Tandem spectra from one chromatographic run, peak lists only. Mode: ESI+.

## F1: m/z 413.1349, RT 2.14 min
70.030 4
86.066 5
116.043 4
120.039 5
129.077 5
136.036 100
137.039 13
159.054 3
162.019 63
163.020 5
171.088 4
178.065 8
186.062 3
223.080 3
229.102 6
267.087 3
268.089 4
281.086 42
282.087 3
283.099 3
324.110 4
380.108 4

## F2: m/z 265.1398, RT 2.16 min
70.032 4
72.047 37
84.997 61
103.026 7
105.005 18
116.043 10
120.054 100
121.057 7
123.018 6
131.025 5
136.036 4
144.077 5
147.019 4
149.036 5
153.080 6
161.035 9
162.035 5
164.047 14
166.063 9
189.068 4
193.032 4
207.046 5

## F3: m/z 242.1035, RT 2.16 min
70.031 3
84.015 5
84.049 5
84.999 4
87.013 4
98.068 3
106.036 4
110.040 4
118.039 4
131.031 4
135.032 3
156.057 100
157.061 9
159.040 3
159.068 11
160.053 3
178.032 3
198.081 4
200.099 72
201.100 7
226.116 8
240.060 3

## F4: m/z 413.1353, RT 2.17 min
70.031 5
84.012 4
84.049 5
86.063 7
110.041 6
116.043 5
120.035 3
129.077 6
136.036 100
137.039 6
162.018 49
163.023 7
183.093 6
185.077 3
194.065 4
196.040 4
264.059 3
281.085 22
282.090 6
352.120 3
380.121 3
411.197 3

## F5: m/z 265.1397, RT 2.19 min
70.032 6
72.048 26
84.049 7
84.997 87
103.025 10
105.005 23
116.043 11
120.053 100
121.056 8
123.016 8
129.076 4
131.024 8
144.020 6
144.077 10
146.036 6
149.038 5
153.076 6
161.038 9
164.048 11
166.064 10
178.064 5
207.045 10

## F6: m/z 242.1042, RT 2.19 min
81.039 2
84.997 4
86.066 4
87.013 7
105.041 3
106.037 7
110.043 3
120.053 3
121.010 2
133.051 4
134.036 2
146.034 2
156.057 88
157.061 5
158.066 3
159.069 14
166.071 3
198.083 3
200.098 100
201.103 9
224.098 3
226.117 7

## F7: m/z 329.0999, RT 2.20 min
70.032 16
86.064 13
110.043 67
111.050 10
116.043 17
120.053 34
122.044 38
123.053 100
124.058 13
125.041 11
129.075 14
137.057 21
139.072 16
187.063 20
191.109 27
214.016 13
221.120 18
223.082 14
229.080 11
253.095 39
254.101 12
329.097 39

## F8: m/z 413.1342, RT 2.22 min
84.049 3
86.065 5
110.043 4
116.042 5
120.037 2
129.074 3
130.023 2
136.036 100
137.039 7
156.053 2
157.072 2
162.018 62
163.022 6
171.089 2
178.065 5
187.089 2
201.102 3
225.089 3
264.063 3
281.085 29
282.092 3
411.155 2

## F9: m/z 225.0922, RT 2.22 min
93.998 8
94.034 10
103.025 5
108.014 6
110.042 13
111.025 6
117.042 7
119.023 6
120.016 8
132.021 7
134.071 5
136.996 5
137.080 6
139.097 16
147.065 6
158.048 6
159.056 6
163.022 6
173.049 5
182.052 7
192.046 5
225.092 100

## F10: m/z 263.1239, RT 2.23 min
70.030 5
72.048 4
79.022 5
84.997 83
86.065 5
87.013 6
93.040 5
98.029 8
103.025 17
105.005 33
110.042 4
116.043 28
120.054 100
121.056 11
122.044 5
130.038 7
144.020 5
144.077 8
160.052 18
201.083 57
207.045 12
243.097 12

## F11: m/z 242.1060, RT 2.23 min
79.020 5
84.012 5
84.049 5
84.998 12
86.065 19
91.023 9
105.041 6
106.035 8
109.020 4
110.045 5
120.053 10
125.998 4
146.036 4
156.057 71
157.060 4
159.066 8
161.048 4
166.027 4
200.099 100
201.101 19
213.043 7
214.052 7

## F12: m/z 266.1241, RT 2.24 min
77.005 3
79.021 2
84.012 2
84.049 2
84.997 100
86.000 4
86.064 2
105.005 26
106.008 2
110.043 2
120.052 6
121.057 6
123.017 7
129.051 2
129.075 2
136.035 3
144.022 2
144.077 9
153.079 4
162.068 2
207.047 10
266.125 8

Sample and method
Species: Chlorophyllum olivieri
Acquired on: impact HD
Sample: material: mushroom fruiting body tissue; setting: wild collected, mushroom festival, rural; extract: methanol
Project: Mount Pisgah Mushrooms 2019 Samples
Keywords: Mushrooms, Mount Pisgah
